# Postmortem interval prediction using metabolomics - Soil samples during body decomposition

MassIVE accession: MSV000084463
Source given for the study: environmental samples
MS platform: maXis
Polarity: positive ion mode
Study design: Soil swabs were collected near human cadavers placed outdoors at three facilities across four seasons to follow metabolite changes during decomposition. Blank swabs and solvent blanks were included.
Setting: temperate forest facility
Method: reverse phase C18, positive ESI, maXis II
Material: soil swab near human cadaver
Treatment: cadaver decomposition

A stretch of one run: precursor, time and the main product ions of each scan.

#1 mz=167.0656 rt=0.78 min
{81.0667, 109}
{84.9530, 134}
{125.9876, 75}
{143.9544, 75}
{143.9919, 113}
{155.0541, 109}
{161.9972, 179}
{163.0140, 113}
{167.0645, 1000}

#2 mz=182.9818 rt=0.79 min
{93.0704, 343}
{96.9596, 164}
{97.9734, 254}
{121.0130, 244}
{131.9698, 159}
{141.9638, 463}
{159.9686, 1000}
{160.0573, 104}
{165.0515, 299}
{177.9690, 259}

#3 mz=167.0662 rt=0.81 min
{116.0070, 72}
{126.9925, 99}
{143.9941, 70}
{162.0044, 157}
{167.0664, 1000}

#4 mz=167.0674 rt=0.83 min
{100.9900, 88}
{123.0841, 104}
{143.9990, 78}
{162.0070, 198}
{167.0676, 1000}

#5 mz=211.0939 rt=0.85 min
{105.0356, 486}
{149.0225, 244}
{149.0601, 1000}
{150.0502, 100}
{186.9368, 70}
{187.9733, 66}
{193.1300, 54}
{194.1265, 66}
{211.0917, 659}

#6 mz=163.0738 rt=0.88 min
{85.0282, 119}
{105.0312, 422}
{105.0965, 60}
{106.0339, 77}
{118.9362, 102}
{131.0436, 128}
{163.0726, 1000}

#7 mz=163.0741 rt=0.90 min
{105.0345, 664}
{163.0750, 1000}

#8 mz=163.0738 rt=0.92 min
{105.0176, 126}
{105.0392, 209}
{163.0731, 1000}

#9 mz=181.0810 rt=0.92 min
{97.0628, 1000}
{130.9641, 985}
{177.9814, 769}

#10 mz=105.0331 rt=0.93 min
{105.0337, 1000}
{105.0636, 145}

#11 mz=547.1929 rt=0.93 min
{233.0795, 149}
{337.1038, 1000}
{338.1060, 179}
{339.1108, 42}

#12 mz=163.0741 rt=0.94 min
{105.0046, 102}
{105.0340, 80}
{134.0343, 111}
{163.0727, 1000}

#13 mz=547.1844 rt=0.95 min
{233.0387, 41}
{233.0746, 107}
{337.0134, 47}
{337.1021, 1000}
{338.1017, 235}

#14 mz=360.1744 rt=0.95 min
{105.0326, 169}
{106.0203, 55}
{163.0720, 1000}
{164.0714, 195}
{178.0675, 58}
{225.0571, 54}
{236.8041, 65}
{327.0304, 55}
{343.1250, 50}
{343.1551, 45}

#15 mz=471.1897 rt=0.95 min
{233.0748, 182}
{234.0738, 82}
{261.0911, 288}
{262.1111, 104}
{272.1928, 74}
{333.0977, 67}
{336.1846, 66}
{337.1069, 1000}
{338.1006, 203}
{365.1208, 96}

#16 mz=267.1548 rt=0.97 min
{155.0635, 183}
{181.0923, 236}
{196.1046, 130}
{199.9958, 169}
{209.1150, 155}
{215.0255, 162}
{227.0328, 197}
{242.0990, 162}
{249.1377, 162}
{267.1515, 1000}

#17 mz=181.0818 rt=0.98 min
{95.0466, 89}
{97.9707, 56}
{104.1328, 53}
{137.1007, 81}
{159.9710, 137}
{181.0812, 1000}

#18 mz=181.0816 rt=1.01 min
{91.0571, 1000}
{105.0410, 701}
{106.0348, 746}
{131.9730, 343}
{159.9706, 522}

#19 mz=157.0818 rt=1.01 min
{98.0296, 230}
{157.0828, 1000}

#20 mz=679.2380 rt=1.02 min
{337.0507, 57}
{337.1032, 563}
{338.1048, 109}
{365.1306, 1000}
{366.1395, 234}

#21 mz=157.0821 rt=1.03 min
{99.0477, 243}
{139.0744, 96}
{157.0795, 1000}

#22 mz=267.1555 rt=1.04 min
{149.0287, 153}
{153.0597, 206}
{181.1204, 224}
{209.1152, 165}
{215.0230, 100}
{217.0354, 150}
{249.1373, 90}
{267.1559, 1000}

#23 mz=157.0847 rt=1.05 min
{99.0465, 121}
{111.9607, 90}
{138.1005, 96}
{154.9093, 62}
{157.0824, 1000}

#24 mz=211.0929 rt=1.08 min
{105.0320, 253}
{123.0453, 43}
{148.9316, 71}
{149.0062, 47}
{149.0583, 1000}
{150.0572, 43}
{153.0908, 66}
{165.1186, 42}
{211.0932, 428}

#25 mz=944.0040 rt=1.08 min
{337.1052, 61}
{457.0421, 42}
{567.7829, 35}
{635.3524, 90}
{667.0095, 55}
{673.7858, 40}
{706.0068, 47}
{739.1031, 32}
{789.9338, 34}
{943.9970, 1000}

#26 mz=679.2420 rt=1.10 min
{337.1014, 415}
{338.1062, 70}
{365.0535, 50}
{365.1335, 1000}
{366.1391, 217}

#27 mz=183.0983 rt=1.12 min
{95.1148, 345}
{125.1400, 327}
{159.9429, 818}
{166.0779, 1000}
{177.9469, 709}
{177.9913, 636}

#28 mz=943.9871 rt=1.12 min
{358.4342, 38}
{365.0868, 53}
{370.9632, 35}
{387.9454, 42}
{442.8763, 50}
{580.0909, 43}
{726.6524, 34}
{789.9531, 40}
{902.0352, 28}
{943.9981, 1000}

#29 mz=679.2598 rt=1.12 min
{337.1027, 801}
{338.1118, 155}
{339.1064, 40}
{365.0499, 63}
{365.1339, 1000}
{366.1366, 344}
{367.1474, 64}

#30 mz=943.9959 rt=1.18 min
{183.1075, 49}
{234.9765, 43}
{253.0332, 38}
{254.8447, 36}
{433.8979, 32}
{447.0029, 43}
{480.9269, 35}
{482.9965, 29}
{663.2527, 55}
{943.9983, 1000}

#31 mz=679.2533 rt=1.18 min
{337.1054, 455}
{338.0992, 66}
{365.1311, 1000}
{366.1407, 167}

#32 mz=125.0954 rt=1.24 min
{83.0511, 99}
{84.9597, 289}
{85.9063, 70}
{97.0920, 112}
{102.9705, 126}
{107.0864, 179}
{109.0649, 96}
{125.0977, 1000}

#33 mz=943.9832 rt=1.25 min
{236.9194, 571}
{321.9372, 539}
{462.9977, 484}
{482.4454, 1000}
{559.9208, 506}
{583.0169, 418}
{621.9149, 539}
{786.0883, 429}
{790.0103, 615}
{813.6802, 516}

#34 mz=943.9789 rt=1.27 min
{167.0202, 1000}
{348.9531, 629}
{433.9392, 722}
{454.9241, 778}
{501.3393, 778}
{553.0344, 685}
{617.1019, 741}
{747.0488, 1000}
{774.7300, 778}
{789.9905, 667}

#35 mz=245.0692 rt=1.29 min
{137.0273, 194}
{177.0561, 194}
{181.0486, 252}
{200.0798, 203}
{211.1186, 289}
{211.1621, 322}
{215.0840, 211}
{217.0798, 384}
{232.1608, 203}
{245.0685, 1000}

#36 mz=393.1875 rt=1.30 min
{181.0836, 60}
{183.1026, 106}
{233.0766, 1000}
{234.0790, 149}
{235.0483, 54}
{261.1089, 53}

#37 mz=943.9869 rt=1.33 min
{181.0786, 881}
{183.1117, 1000}
{241.0373, 791}
{509.2488, 731}
{611.0278, 508}
{616.9684, 537}
{624.8372, 657}
{656.0352, 493}
{709.0292, 597}
{744.9935, 582}

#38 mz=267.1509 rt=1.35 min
{181.0000, 800}
{181.0689, 387}
{183.1044, 412}
{193.1988, 562}
{213.1181, 1000}
{242.9931, 375}

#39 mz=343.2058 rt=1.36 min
{163.0739, 229}
{183.0587, 91}
{183.0957, 1000}
{184.0992, 121}

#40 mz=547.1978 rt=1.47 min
{233.0726, 138}
{337.0355, 55}
{337.1006, 1000}
{338.1094, 210}

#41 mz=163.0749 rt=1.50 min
{105.0340, 144}
{163.0742, 1000}

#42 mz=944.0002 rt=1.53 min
{183.1010, 71}
{303.0665, 42}
{357.9283, 50}
{595.9786, 44}
{600.6920, 55}
{621.8589, 68}
{745.0118, 46}
{822.4171, 43}
{901.9938, 48}
{943.9907, 1000}

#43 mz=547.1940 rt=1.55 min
{233.0780, 153}
{234.0676, 54}
{337.1025, 1000}
{338.1055, 286}

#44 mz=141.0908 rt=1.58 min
{95.0849, 459}
{97.0472, 296}
{97.0680, 734}
{97.9705, 185}
{115.9976, 476}
{123.0739, 189}
{125.0909, 279}
{141.0873, 1000}

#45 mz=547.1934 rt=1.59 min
{233.0750, 192}
{337.0230, 67}
{337.1063, 1000}
{338.0580, 68}
{338.0876, 173}
{338.1096, 216}

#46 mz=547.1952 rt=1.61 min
{115.9342, 41}
{233.0782, 142}
{234.0894, 46}
{321.9079, 43}
{337.1020, 1000}
{338.1029, 337}
{407.0746, 47}

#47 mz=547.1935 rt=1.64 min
{233.0809, 139}
{337.0409, 158}
{337.1008, 1000}
{338.1100, 285}
{339.1025, 63}

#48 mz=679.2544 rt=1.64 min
{337.0971, 468}
{338.0811, 62}
{338.1135, 112}
{365.1339, 1000}
{366.1346, 251}
{367.1564, 65}

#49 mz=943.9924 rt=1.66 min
{265.0013, 39}
{354.1208, 46}
{358.9635, 61}
{386.8590, 43}
{453.9559, 49}
{477.1900, 39}
{747.2263, 50}
{940.9932, 47}
{941.4520, 46}
{943.9996, 1000}

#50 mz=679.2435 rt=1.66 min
{337.0290, 45}
{337.0979, 506}
{338.1017, 118}
{365.1333, 1000}
{366.1444, 237}

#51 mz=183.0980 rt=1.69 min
{97.9653, 26}
{99.0358, 13}
{137.0805, 25}
{158.9672, 19}
{159.9316, 40}
{159.9729, 58}
{165.0443, 29}
{165.0834, 44}
{177.9564, 22}
{183.0985, 1000}

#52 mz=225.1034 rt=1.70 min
{84.9613, 133}
{106.0369, 103}
{123.0401, 133}
{151.1147, 114}
{166.0729, 89}
{197.0779, 37}
{204.9545, 87}
{207.1003, 118}
{225.1052, 1000}

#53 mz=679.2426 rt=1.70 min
{337.0280, 45}
{337.1006, 701}
{338.1063, 157}
{365.1351, 1000}
{366.1386, 217}

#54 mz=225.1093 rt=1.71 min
{112.0875, 754}
{189.1629, 369}
{207.1286, 1000}
{209.1254, 939}
{209.1559, 739}
{209.1866, 646}

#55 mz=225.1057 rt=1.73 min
{207.1340, 152}
{207.9999, 55}
{225.1049, 1000}

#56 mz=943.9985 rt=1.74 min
{233.0990, 38}
{247.0499, 37}
{292.9966, 31}
{605.1023, 47}
{611.9875, 46}
{755.0667, 37}
{902.9131, 23}
{905.3589, 16}
{943.9933, 1000}

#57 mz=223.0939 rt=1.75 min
{123.0817, 183}
{165.0890, 178}
{186.8284, 45}
{195.9893, 156}
{205.0632, 87}
{207.0728, 136}
{217.0791, 141}
{223.0902, 1000}

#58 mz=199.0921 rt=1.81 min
{95.0460, 126}
{105.0331, 73}
{106.0303, 206}
{138.0604, 82}
{139.0629, 91}
{171.0462, 113}
{181.0830, 93}
{182.1183, 60}
{183.1404, 100}
{199.0924, 1000}

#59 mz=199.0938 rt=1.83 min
{124.9846, 88}
{155.9632, 137}
{165.0601, 108}
{181.0647, 118}
{183.1048, 137}
{199.0929, 1000}

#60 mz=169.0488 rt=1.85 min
{95.0475, 755}
{141.0447, 913}
{153.0660, 1000}

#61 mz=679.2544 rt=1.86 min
{337.0984, 668}
{338.1080, 103}
{365.0756, 106}
{365.1328, 1000}
{366.1360, 232}

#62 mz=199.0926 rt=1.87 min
{109.0627, 111}
{117.0164, 166}
{157.0939, 34}
{180.8108, 54}
{181.0755, 150}
{181.1238, 70}
{183.9221, 88}
{199.0932, 1000}

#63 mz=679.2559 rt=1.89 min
{337.1001, 552}
{338.1053, 177}
{365.1336, 1000}
{366.1390, 326}
{367.1456, 120}

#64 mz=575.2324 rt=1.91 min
{261.0565, 132}
{261.1050, 578}
{264.1106, 76}
{337.0473, 143}
{337.1064, 1000}
{338.1040, 321}
{365.0643, 109}
{365.1354, 870}
{366.1426, 330}
{367.1390, 94}

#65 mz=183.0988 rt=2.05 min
{125.0575, 173}
{139.0837, 216}
{159.9675, 179}
{164.0651, 148}
{165.0497, 71}
{165.0811, 227}
{166.0849, 125}
{177.9547, 125}
{183.0972, 1000}

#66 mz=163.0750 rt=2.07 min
{105.0348, 301}
{163.0782, 1000}

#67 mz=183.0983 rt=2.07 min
{85.1072, 106}
{95.0494, 99}
{121.0693, 132}
{155.0873, 180}
{162.0152, 125}
{165.0624, 159}
{165.0859, 413}
{177.9602, 113}
{177.9786, 120}
{183.0959, 1000}

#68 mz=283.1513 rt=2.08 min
{115.0139, 195}
{123.1128, 269}
{133.0873, 302}
{167.1411, 211}
{177.1165, 359}
{181.1580, 195}
{182.1639, 215}
{261.0227, 242}
{281.1368, 379}
{283.1506, 1000}

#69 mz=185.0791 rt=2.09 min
{121.1035, 95}
{149.0474, 100}
{153.0023, 65}
{153.0279, 98}
{153.0536, 501}
{166.0738, 39}
{169.1125, 91}
{170.0516, 64}
{181.9528, 74}
{185.0768, 1000}

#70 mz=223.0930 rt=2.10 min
{195.0697, 22}
{205.0907, 61}
{223.0919, 1000}

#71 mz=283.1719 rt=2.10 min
{95.0491, 434}
{107.0763, 632}
{135.0733, 453}
{163.0598, 585}
{163.1371, 415}
{247.1732, 415}
{261.0316, 406}
{265.2466, 424}
{281.1635, 368}
{283.1708, 1000}

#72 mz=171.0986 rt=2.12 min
{124.0883, 146}
{171.0977, 1000}

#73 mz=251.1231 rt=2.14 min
{133.1024, 50}
{149.0981, 48}
{161.1357, 58}
{162.0981, 53}
{163.0384, 63}
{183.0882, 21}
{195.1493, 44}
{198.9793, 18}
{208.0717, 38}
{251.1194, 1000}

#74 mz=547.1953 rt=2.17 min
{233.0740, 143}
{336.9907, 57}
{337.1020, 1000}
{338.0595, 76}
{338.1112, 228}
{339.1096, 40}
{365.1428, 56}

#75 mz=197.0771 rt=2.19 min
{93.0701, 125}
{95.0516, 125}
{125.0598, 137}
{129.0531, 159}
{151.0403, 205}
{151.0632, 134}
{179.0591, 250}
{179.1085, 228}
{181.0838, 185}
{197.0785, 1000}

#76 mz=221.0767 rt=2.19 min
{163.0487, 94}
{203.1136, 79}
{221.0749, 1000}

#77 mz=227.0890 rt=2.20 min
{95.0528, 1000}
{105.0289, 605}
{149.0660, 439}
{150.1353, 482}
{153.0911, 509}
{167.0723, 500}
{191.1478, 474}
{209.0799, 816}
{209.1506, 491}
{211.0851, 526}

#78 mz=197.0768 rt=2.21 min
{105.0336, 58}
{125.0628, 89}
{143.0727, 70}
{150.9940, 65}
{151.0353, 253}
{151.0766, 56}
{152.0450, 93}
{179.0702, 328}
{182.0474, 109}
{197.0776, 1000}

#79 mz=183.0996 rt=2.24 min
{93.0618, 86}
{97.9698, 47}
{123.0790, 103}
{125.0573, 222}
{154.0633, 108}
{160.9623, 133}
{165.0841, 312}
{170.0513, 116}
{177.9664, 49}
{183.0957, 1000}

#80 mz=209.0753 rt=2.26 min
{105.0352, 96}
{133.0923, 83}
{149.0593, 132}
{163.0724, 60}
{178.0679, 175}
{179.0525, 70}
{190.0854, 65}
{192.9620, 71}
{193.1474, 72}
{209.0735, 1000}

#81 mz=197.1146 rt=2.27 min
{109.0638, 103}
{140.0294, 39}
{140.0502, 193}
{152.1135, 154}
{155.0989, 145}
{168.0059, 77}
{173.0662, 93}
{181.0530, 154}
{182.0496, 161}
{197.1149, 1000}

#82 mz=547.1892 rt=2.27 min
{233.0496, 42}
{233.0806, 116}
{337.0186, 54}
{337.1029, 1000}
{338.1041, 162}
{339.1136, 46}
{365.1211, 41}

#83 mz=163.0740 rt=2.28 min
{105.0347, 232}
{107.0857, 55}
{163.0709, 1000}

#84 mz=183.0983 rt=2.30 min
{107.0913, 105}
{123.1626, 23}
{137.0614, 81}
{159.9748, 242}
{165.0947, 126}
{165.1282, 66}
{183.0972, 1000}

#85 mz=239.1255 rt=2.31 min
{125.0549, 172}
{133.8486, 86}
{141.1013, 205}
{163.0417, 255}
{163.0709, 1000}
{164.0851, 116}
{177.1149, 101}
{239.1239, 682}

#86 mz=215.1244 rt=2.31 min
{85.0278, 131}
{167.0665, 176}
{167.0916, 112}
{183.0999, 139}
{197.1564, 131}
{199.0535, 285}
{215.1255, 1000}

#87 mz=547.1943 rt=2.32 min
{233.0762, 156}
{337.0992, 1000}
{338.1039, 226}

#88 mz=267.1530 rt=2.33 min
{133.1497, 201}
{158.0252, 243}
{169.0831, 208}
{174.0010, 220}
{209.1219, 482}
{215.0269, 307}
{249.0890, 211}
{249.1143, 268}
{265.2504, 313}
{267.1553, 1000}

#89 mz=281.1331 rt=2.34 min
{85.0631, 139}
{95.0415, 130}
{125.0871, 134}
{143.1031, 163}
{145.0479, 118}
{189.0396, 158}
{223.0549, 104}
{265.0777, 118}
{265.0972, 106}
{281.1348, 1000}

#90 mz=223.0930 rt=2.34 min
{83.0476, 775}
{85.0209, 936}
{123.1215, 855}
{124.1075, 1000}
{125.0620, 871}
{167.0556, 871}
{183.0825, 613}
{195.1196, 468}
{207.0255, 791}
{207.1329, 1000}

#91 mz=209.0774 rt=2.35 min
{100.9982, 113}
{105.0330, 162}
{116.0076, 73}
{133.0216, 123}
{148.1242, 82}
{149.0153, 174}
{149.0592, 291}
{167.1483, 66}
{191.0908, 61}
{209.0750, 1000}

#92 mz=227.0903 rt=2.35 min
{95.0433, 110}
{121.1113, 97}
{149.0612, 89}
{155.0731, 149}
{169.1208, 85}
{181.0512, 574}
{209.0805, 125}
{209.1482, 236}
{211.0998, 140}
{227.0882, 1000}

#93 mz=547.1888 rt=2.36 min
{233.0740, 130}
{241.1471, 55}
{261.1122, 65}
{337.0982, 1000}
{338.0653, 115}
{338.1046, 214}
{365.1126, 42}

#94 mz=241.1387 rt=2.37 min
{97.0120, 815}
{126.0485, 580}
{139.0732, 716}
{155.0712, 593}
{163.0746, 753}
{164.0780, 852}
{195.1076, 666}
{222.1204, 593}
{223.1242, 1000}
{224.1325, 593}

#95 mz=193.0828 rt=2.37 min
{118.0941, 175}
{157.1250, 97}
{193.0824, 1000}

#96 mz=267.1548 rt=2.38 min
{99.0448, 80}
{99.0824, 182}
{109.0694, 79}
{121.0640, 106}
{188.1010, 97}
{249.0547, 83}
{249.1214, 156}
{250.1032, 82}
{261.0638, 215}
{267.1542, 1000}

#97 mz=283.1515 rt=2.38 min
{137.0523, 108}
{139.1014, 98}
{195.0761, 112}
{247.2489, 92}
{265.1469, 345}
{265.2516, 121}
{267.0804, 92}
{281.1307, 194}
{281.1692, 106}
{283.1480, 1000}

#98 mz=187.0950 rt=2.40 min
{98.9672, 177}
{102.0287, 183}
{123.0771, 335}
{141.0916, 263}
{152.0873, 159}
{153.0572, 213}
{169.0875, 407}
{170.0900, 156}
{171.0591, 260}
{187.0931, 1000}

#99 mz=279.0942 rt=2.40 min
{121.0576, 406}
{124.0873, 364}
{148.9907, 434}
{161.1071, 504}
{186.0494, 343}
{203.0695, 357}
{204.0309, 1000}
{213.0954, 364}
{219.0919, 385}
{264.0753, 350}

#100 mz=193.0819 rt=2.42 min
{149.0877, 153}
{152.9970, 127}
{193.0802, 1000}

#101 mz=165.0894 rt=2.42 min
{105.0259, 932}
{106.0429, 1000}

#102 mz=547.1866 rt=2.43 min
{233.0501, 40}
{233.0727, 112}
{336.9864, 54}
{337.1031, 1000}
{338.1097, 139}

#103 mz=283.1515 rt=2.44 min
{85.1036, 64}
{99.1199, 34}
{179.1155, 34}
{198.9961, 38}
{211.1008, 32}
{223.0382, 38}
{255.0252, 33}
{265.1454, 151}
{281.1381, 94}
{283.1530, 1000}

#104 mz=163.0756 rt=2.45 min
{105.0374, 1000}
{107.0855, 317}
{139.9784, 323}
{141.0024, 118}
{154.9955, 242}

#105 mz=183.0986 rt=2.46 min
{97.9581, 84}
{99.0409, 102}
{109.0694, 120}
{123.1175, 115}
{125.0630, 81}
{137.0957, 113}
{159.9643, 152}
{165.0874, 147}
{166.0868, 109}
{183.0984, 1000}

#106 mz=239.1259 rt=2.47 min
{117.0908, 141}
{123.0432, 130}
{126.0545, 180}
{137.0995, 168}
{163.0426, 130}
{163.0722, 1000}
{164.0645, 177}
{165.0938, 254}
{223.1261, 215}
{239.1225, 682}

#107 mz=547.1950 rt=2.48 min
{233.0793, 144}
{337.1036, 1000}
{338.1112, 203}
{339.1088, 59}
{365.1144, 56}

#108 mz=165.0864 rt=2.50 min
{84.9623, 20}
{105.0262, 35}
{123.0788, 22}
{143.9975, 16}
{162.0056, 17}
{165.0879, 1000}

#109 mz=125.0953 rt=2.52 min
{107.0858, 319}
{112.1023, 25}
{125.0980, 1000}

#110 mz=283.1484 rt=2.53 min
{93.0742, 50}
{101.0604, 52}
{153.1155, 50}
{163.0747, 58}
{215.0255, 52}
{259.0291, 50}
{265.0703, 49}
{265.1329, 76}
{281.1273, 120}
{283.1497, 1000}

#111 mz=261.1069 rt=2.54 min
{169.1014, 45}
{169.1230, 29}
{185.0995, 25}
{187.1451, 26}
{205.0770, 29}
{209.1182, 27}
{209.1456, 26}
{242.1490, 26}
{243.1213, 30}
{261.1051, 1000}

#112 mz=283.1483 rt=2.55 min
{83.0474, 49}
{105.0337, 79}
{155.1610, 61}
{169.0868, 54}
{261.0530, 48}
{265.1362, 103}
{265.1810, 43}
{265.2518, 50}
{281.1204, 80}
{283.1494, 1000}

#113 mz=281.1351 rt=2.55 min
{97.1037, 1000}
{153.1318, 321}
{170.0530, 339}
{179.1287, 333}
{198.0543, 327}
{199.1443, 432}
{223.1330, 506}
{229.1148, 315}
{245.2178, 315}
{265.1325, 605}

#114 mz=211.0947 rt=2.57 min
{104.9942, 128}
{105.0330, 385}
{120.0966, 123}
{123.0430, 148}
{125.0540, 143}
{149.0577, 1000}
{155.0696, 132}
{175.1140, 139}
{203.0841, 128}
{211.0923, 723}

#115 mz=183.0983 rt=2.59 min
{95.0517, 553}
{99.0532, 187}
{123.0260, 225}
{125.0972, 222}
{141.0531, 134}
{153.0798, 155}
{155.0401, 215}
{156.0660, 215}
{159.9526, 204}
{183.1003, 1000}

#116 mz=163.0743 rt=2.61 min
{104.9866, 133}
{105.0288, 183}
{109.1076, 126}
{131.0199, 137}
{135.0175, 206}
{163.0721, 1000}

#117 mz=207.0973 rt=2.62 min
{105.0344, 166}
{123.0435, 166}
{123.0818, 181}
{135.0857, 278}
{158.9818, 263}
{165.1191, 224}
{171.1038, 206}
{172.1038, 181}
{196.0607, 199}
{207.0974, 1000}

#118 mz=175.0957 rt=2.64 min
{113.0993, 224}
{157.0699, 114}
{173.1180, 160}
{175.0941, 1000}
